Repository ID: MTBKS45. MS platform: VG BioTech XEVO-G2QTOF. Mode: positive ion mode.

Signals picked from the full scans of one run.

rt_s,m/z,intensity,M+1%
714,104.107,3.8e2,-
714,102.131,2.6e2,-
714,170.097,4.4e2,-
714,249.208,5.1e2,-
714,174.128,6.2e2,-
715,368.303,4.2e2,-
715,182.190,4.5e2,-
715,419.320,3.1e2,-
715,217.106,5.2e2,-
715,391.288,3.6e2,-
715,149.027,3.1e2,-
715,503.338,3.0e2,-
715,229.141,6.4e2,-
715,234.028,3.1e2,-
716,354.283,3.3e2,-
716,375.215,6.1e2,-
716,249.209,5.4e2,-
717,146.981,5.9e2,-
717,170.095,3.6e2,-
717,158.097,3.2e2,-
717,104.107,3.6e2,-
717,182.190,5.1e2,-
717,289.143,6.0e2,-
717,173.078,3.0e2,-
717,115.087,2.9e2,-
717,368.304,3.5e2,-
717,391.284,3.6e2,-
717,375.207,3.6e2,-
718,338.343,2.9e2,-
718,196.065,4.4e2,-
718,375.219,6.4e2,-
718,419.320,5.2e2,-
718,104.109,4.0e2,-
718,354.280,2.6e2,-
718,146.984,4.3e2,-
718,171.152,3.8e2,-
718,249.207,3.7e2,-
719,354.293,3.3e2,-
719,457.272,6.4e2,-
719,375.212,4.7e2,-
